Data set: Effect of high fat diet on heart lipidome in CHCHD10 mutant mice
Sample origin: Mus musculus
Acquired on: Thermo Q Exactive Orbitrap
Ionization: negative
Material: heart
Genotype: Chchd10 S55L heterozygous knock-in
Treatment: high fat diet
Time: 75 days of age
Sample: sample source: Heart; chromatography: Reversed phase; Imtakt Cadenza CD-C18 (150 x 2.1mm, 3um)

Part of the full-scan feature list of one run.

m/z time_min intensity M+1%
822.6025 21.10 4.1e5 47
743.6079 21.10 1.6e5 51
563.5510 21.10 1.4e5 41
750.6358 21.10 7.9e4 49
709.5523 21.10 7.1e4 44
875.7285 21.10 7.0e4 68
610.6131 21.10 6.7e4 -
1279.7363 21.10 6.3e4 85
1072.7131 21.10 5.5e4 -
723.5359 21.12 5.3e5 57
927.6784 21.12 2.5e5 51
1180.7942 21.12 2.0e5 70
653.5841 21.12 1.7e5 32
865.5701 21.12 8.2e4 -
995.6633 21.12 6.1e4 -
1037.7571 21.12 5.8e4 -
1221.7720 21.12 5.7e4 -
903.7605 21.12 5.5e4 -
896.6766 21.12 5.4e4 -
640.5446 21.14 3.8e5 -
1081.7488 21.14 7.8e4 50
871.6623 21.16 3.6e5 52
844.6461 21.16 2.3e5 -
922.6605 21.16 1.5e5 58
742.5765 21.16 1.4e5 49
718.5624 21.16 9.8e4 58
792.5927 21.16 8.8e4 -
871.6937 21.18 4.0e5 56
764.5969 21.18 6.3e4 -
939.6828 21.18 6.1e4 71
850.6642 21.19 1.9e5 43
969.6516 21.19 5.9e4 -
877.7052 21.21 4.7e5 53
901.6628 21.21 1.6e5 55
694.5820 21.21 9.8e4 -
894.6945 21.21 5.8e4 43
896.6442 21.23 4.3e5 61
726.5819 21.23 1.8e5 61
856.6255 21.23 1.2e5 48
782.6524 21.23 8.4e4 -
945.6919 21.23 7.5e4 56
964.6345 21.23 7.0e4 84
818.6297 21.25 6.5e5 54
998.6415 21.25 1.8e5 59
947.6449 21.25 1.5e5 46
920.6262 21.25 9.9e4 55
986.7560 21.25 8.8e4 -
1015.6305 21.25 5.4e4 57
1032.6182 21.25 5.3e4 84
930.6538 21.27 4.8e5 51
785.6500 21.27 3.2e5 57
929.6378 21.27 1.5e5 -
975.6344 21.27 8.8e4 61
1066.6277 21.27 8.6e4 52
990.6025 21.27 7.0e4 62
981.6520 21.29 4.4e5 61
903.6357 21.29 2.1e5 57
1049.6397 21.29 1.3e5 58
971.6223 21.29 1.0e5 70
997.6262 21.29 6.9e4 -
700.6110 21.29 6.9e4 46
726.6286 21.29 6.9e4 52
988.6118 21.29 5.6e4 61
1165.7676 21.31 2.5e5 71
717.6006 21.31 1.4e5 47
601.8962 21.31 7.7e4 -
987.7585 21.31 6.0e4 -
874.5961 21.33 2.0e5 54
627.5322 21.33 1.7e5 -
610.5415 21.33 1.3e5 39
632.8866 21.33 1.1e5 -
636.8798 21.33 9.5e4 31
891.5865 21.33 9.5e4 51
600.5131 21.33 7.7e4 -
706.5282 21.33 7.0e4 -
754.3579 21.33 6.7e4 40
768.5926 21.33 5.8e4 57
716.5972 21.33 5.8e4 -
1055.7359 21.33 5.6e4 -
893.6677 21.35 3.2e5 62
769.3530 21.35 1.5e5 -
265.1481 21.35 1.4e5 -
633.8860 21.35 1.4e5 -
682.5298 21.35 9.3e4 -
683.5306 21.35 6.7e4 -
656.5133 21.35 6.3e4 -
942.5835 21.35 6.1e4 49
679.5084 21.35 5.9e4 54
820.6464 21.37 3.9e5 47
713.6063 21.39 7.7e4 41
271.0549 21.39 7.5e4 -
780.3738 21.41 1.1e5 47
1057.7493 21.41 6.3e4 79
603.8930 21.41 5.6e4 -
687.5903 21.43 8.8e4 43
1139.7528 21.47 1.2e5 55
600.8968 21.47 6.0e4 -
1018.7418 21.49 4.1e5 56
1213.7650 21.49 1.5e5 103
876.6119 21.49 8.6e4 52
932.7741 21.49 7.8e4 47
1173.7731 21.49 7.1e4 64
1086.7275 21.49 6.5e4 58
596.5632 21.49 5.8e4 -
893.6027 21.49 5.5e4 -
752.5506 21.51 3.2e5 54
644.5961 21.51 2.5e5 40
737.4901 21.51 2.2e5 52
779.6510 21.51 1.6e5 47
904.7450 21.51 1.2e5 64
753.4090 21.51 1.2e5 43
790.6330 21.51 1.1e5 47
727.4612 21.51 1.0e5 35
918.7604 21.51 1.0e5 68
836.6170 21.51 7.3e4 -
887.7534 21.51 7.2e4 -
786.6030 21.51 7.0e4 64
670.5999 21.51 6.9e4 46
886.7511 21.51 6.7e4 -
769.4636 21.51 6.6e4 -
757.6245 21.51 6.4e4 66
1222.1183 21.51 6.3e4 -
638.1490 21.51 6.0e4 -
1031.7325 21.51 5.4e4 -
717.4324 21.53 2.1e5 42
759.5964 21.53 1.4e5 -
970.7933 21.53 6.0e4 -
771.4611 21.53 5.5e4 -
789.5216 21.53 5.5e4 -
1033.7482 21.57 6.2e5 73
841.5700 21.57 1.3e5 54
622.5781 21.57 1.1e5 -
815.5527 21.57 9.2e4 51
830.6739 21.57 7.9e4 -
1026.7531 21.57 5.7e4 -
888.6707 21.59 3.2e5 56
1217.7979 21.59 2.2e5 70
824.5803 21.59 2.1e5 44
798.5640 21.59 1.6e5 54
743.4473 21.59 8.6e4 -
763.5066 21.59 7.8e4 -
1101.7345 21.59 5.7e4 99
788.5409 21.59 5.3e4 -
618.5811 21.61 2.8e5 51
885.7070 21.61 2.3e5 64
938.6861 21.61 1.5e5 54
778.6128 21.61 9.4e4 -
623.5767 21.61 9.0e4 30
864.6681 21.61 8.3e4 70
720.3712 21.61 7.1e4 52
874.7000 21.63 4.5e5 49
872.6394 21.63 2.4e5 67
848.6949 21.63 1.6e5 -
891.6858 21.63 1.1e5 55
805.6697 21.63 9.4e4 47
1007.7327 21.65 3.0e5 77
910.6610 21.65 1.2e5 -
833.6481 21.65 6.5e4 -
911.6621 21.67 1.9e5 44
1029.6468 21.67 1.0e5 36
834.6450 21.67 9.6e4 -
1046.6321 21.67 9.1e4 68
1057.6363 21.67 6.3e4 80
995.6669 21.69 5.6e5 48
749.5885 21.69 5.0e5 53
799.6643 21.69 4.7e5 46
917.6507 21.69 3.2e5 59
1012.6566 21.69 2.7e5 50
934.6402 21.69 1.6e5 60
943.6525 21.69 1.4e5 -
989.6501 21.69 1.3e5 48
985.6376 21.69 1.1e5 52
214.9257 21.69 6.7e4 -
1072.7592 21.69 5.5e4 -
1068.7574 21.69 5.4e4 -
758.6084 21.71 6.0e5 48
782.6076 21.71 3.3e5 43
961.6593 21.71 2.7e5 50
1063.6561 21.71 1.4e5 64
1147.7804 21.71 1.1e5 80
1000.7712 21.71 1.1e5 73
1011.6399 21.71 7.4e4 -
826.5942 21.71 6.5e4 62
973.6719 21.71 6.4e4 92
1080.6424 21.73 1.0e5 -
1002.6283 21.73 7.9e4 48
1052.7705 21.75 9.8e4 92
914.6885 21.76 2.5e5 65
807.4250 21.76 5.5e4 -
700.6026 21.78 2.7e5 -
872.6847 21.78 7.3e4 -
1057.7491 21.81 8.7e4 68
640.5898 21.85 4.9e5 44
657.5807 21.85 3.6e5 43
784.6238 21.85 1.3e5 45
701.6059 21.87 6.3e5 46
771.6403 21.87 1.2e5 61
752.6052 21.87 6.0e4 -
684.6160 21.89 5.9e5 46
800.6191 21.89 2.8e5 53
850.6344 21.89 2.4e5 50
674.5868 21.89 1.9e5 46
1083.7644 21.89 6.6e4 82
704.6212 21.91 2.0e5 44
720.5769 21.91 2.0e5 49
721.6115 21.91 1.5e5 51
731.4486 21.91 6.6e4 63
766.5684 21.91 5.7e4 57
606.5816 21.93 1.3e5 45
1028.7704 21.95 1.9e5 -
862.7100 21.97 2.4e5 30
746.5935 21.97 2.2e5 54
632.5968 21.97 1.5e5 47
757.4643 21.97 7.3e4 42
873.6792 21.98 6.1e5 56
846.6580 21.98 3.5e5 53
924.6765 21.98 2.2e5 55
826.6346 21.98 1.1e5 47
792.5876 21.98 6.6e4 56
1219.8126 21.98 5.5e4 69
705.5770 22.00 3.1e5 41
873.7095 22.02 5.1e5 51
751.5686 22.02 1.4e5 46
941.7009 22.04 8.2e4 57
1005.7740 22.04 5.5e4 -
1094.7260 22.06 1.2e5 65
983.7340 22.06 1.1e5 60
1077.7360 22.06 1.1e5 62
492.1093 22.06 9.5e4 29
754.6575 22.06 8.5e4 51
1123.7809 22.08 2.3e5 64
1059.7645 22.08 1.1e5 74
848.6739 22.08 7.9e4 -
602.8922 22.10 1.7e5 -
797.3838 22.10 1.2e5 -
655.5627 22.12 3.0e5 -
1193.7988 22.12 2.9e5 73
1149.7965 22.12 1.5e5 62
782.3889 22.12 1.4e5 53
1029.7735 22.12 1.3e5 -
600.8962 22.12 8.4e4 -
741.6362 22.12 6.6e4 -
1215.7797 22.12 6.6e4 85
570.9013 22.12 5.5e4 -
724.6474 22.12 5.3e4 -
634.8820 22.14 3.0e5 54
638.5721 22.14 2.5e5 -
791.5396 22.14 2.1e5 -
632.8871 22.14 1.5e5 -
1054.7855 22.14 1.4e5 70
254.0647 22.14 8.8e4 -
1103.7516 22.14 8.1e4 72
885.5510 22.14 7.5e4 -
1120.7421 22.14 7.3e4 71
760.6079 22.16 4.4e5 47
771.4798 22.16 3.4e5 50
715.6204 22.16 3.0e5 45
807.4574 22.16 2.2e5 44
806.5976 22.16 2.0e5 73
833.7001 22.16 2.0e5 46
958.7909 22.16 1.9e5 52
972.8061 22.16 1.4e5 88
410.1621 22.16 9.8e4 -
601.8960 22.16 9.6e4 -
393.1721 22.16 8.8e4 -
781.5093 22.16 8.8e4 -
986.8202 22.16 8.8e4 80
745.6314 22.16 8.3e4 63
671.5932 22.16 8.1e4 -
603.8928 22.16 7.5e4 63
736.6461 22.16 7.3e4 -
687.6021 22.16 7.0e4 -
1330.2102 22.16 6.7e4 106
787.5413 22.16 6.3e4 -
810.6372 22.16 5.7e4 -
646.6119 22.18 4.8e5 57
698.6309 22.18 3.6e5 48
784.6230 22.18 2.0e5 51
633.8860 22.18 1.4e5 -
688.6027 22.18 1.4e5 45
744.5901 22.18 7.8e4 50
654.6041 22.18 6.8e4 -
859.5277 22.18 6.8e4 -
846.6799 22.18 6.5e4 -
1099.7773 22.18 6.2e4 81
1461.9416 22.18 5.5e4 81
728.6422 22.20 9.8e4 -
377.2730 22.20 9.2e4 -
834.6394 22.20 6.8e4 -
890.6865 22.22 1.9e5 72
916.7022 22.22 1.6e5 65
1367.9005 22.22 1.3e5 92
1304.1960 22.22 9.8e4 101
718.6379 22.22 9.4e4 -
1278.1810 22.22 8.2e4 96
424.1779 22.22 7.3e4 -
785.4381 22.22 7.2e4 -
833.5111 22.22 6.4e4 -
782.5116 22.22 6.0e4 69
745.4632 22.24 2.4e5 44
780.5822 22.24 2.1e5 69
807.6835 22.24 2.0e5 44
765.5218 22.24 1.8e5 -
781.4406 22.24 1.8e5 54
932.7761 22.24 1.5e5 58
758.6070 22.24 1.3e5 74
624.5931 22.24 1.2e5 44
1494.9510 22.24 1.0e5 -
667.5490 22.24 9.7e4 -
379.1563 22.24 7.8e4 -
755.4931 22.24 7.3e4 -
761.5271 22.24 6.9e4 -
676.6250 22.24 5.6e4 34
734.5921 22.26 6.2e5 51
1543.9645 22.26 2.5e5 91
1004.7701 22.26 2.0e5 65
1085.7808 22.26 1.1e5 65
718.5758 22.26 7.3e4 65
870.7046 22.26 6.3e4 63
748.4026 22.26 5.6e4 -
1126.7965 22.26 5.3e4 -
887.7241 22.28 2.8e5 54
1030.7848 22.28 1.5e5 63
396.1463 22.28 1.1e5 -
650.6101 22.28 8.6e4 61
683.5334 22.28 8.1e4 -
904.7128 22.28 6.0e4 44
786.6343 22.30 1.3e5 45
248.9218 22.30 6.3e4 -
1393.9176 22.32 1.7e5 93
1419.9335 22.34 2.5e5 93
980.7698 22.36 1.1e5 55
1061.7779 22.36 8.5e4 83
1467.9294 22.38 6.1e5 89
1552.9090 22.38 1.2e5 90
1530.9264 22.38 1.2e5 93
1006.7823 22.38 8.2e4 64
1536.9216 22.38 6.1e4 -
696.6420 22.40 1.0e5 -
755.6530 22.40 5.4e4 42
1011.7640 22.42 5.1e5 88
985.7483 22.42 2.4e5 73
828.6496 22.42 2.2e5 45
723.6260 22.44 2.5e5 40
1580.9385 22.44 1.3e5 97
340.2033 22.44 1.3e5 -
1533.9234 22.44 1.2e5 86
696.6060 22.44 8.7e4 -
747.9807 22.44 8.4e4 -
738.6627 22.44 7.8e4 51
1195.8138 22.44 6.8e4 59
309.1707 22.44 6.0e4 -
712.6472 22.46 5.8e5 53
669.6238 22.46 3.9e5 26
685.6107 22.46 2.7e5 39
729.6366 22.46 2.4e5 40
1585.9343 22.46 9.8e4 114
702.6179 22.46 8.1e4 -
1105.7663 22.46 6.7e4 70
658.5935 22.46 5.4e4 -
1433.9483 22.48 1.9e5 92
298.1563 22.48 5.4e4 -
634.6116 22.50 3.3e5 47
946.7904 22.50 2.5e5 64
960.8059 22.50 2.5e5 74
748.6071 22.50 2.2e5 40
1545.9760 22.50 2.2e5 74
974.8221 22.50 1.7e5 55
1014.7828 22.50 9.1e4 59
763.6036 22.50 8.7e4 71
1369.9172 22.50 8.6e4 90
774.6283 22.50 6.8e4 42
794.5946 22.50 6.7e4 49
817.6508 22.50 6.0e4 73
1443.9297 22.52 2.7e5 70
1056.8011 22.52 2.2e5 57
988.7734 22.52 1.1e5 54
1063.7940 22.52 9.3e4 57
1087.7941 22.52 7.7e4 70
1561.9340 22.52 7.2e4 -
759.7595 22.54 1.3e5 -
1127.8102 22.54 1.2e5 53
664.6240 22.54 7.0e4 -
735.4784 22.54 5.7e4 99
1532.9329 22.56 7.8e4 -
779.5983 22.57 3.1e5 64
221.1544 22.57 1.0e5 -
1449.8165 22.59 4.4e5 163
665.6199 22.59 3.1e5 -
581.5260 22.59 1.6e5 -
760.7630 22.59 1.1e5 -
362.2450 22.61 5.8e5 -
361.9942 22.61 5.8e5 46
1448.7218 22.61 3.9e5 122
609.5565 22.61 2.2e5 -
689.0048 22.61 1.5e5 -
1546.8756 22.61 1.3e5 96
639.5758 22.61 1.2e5 -
1418.9210 22.61 1.2e5 -
1450.3172 22.61 1.2e5 -
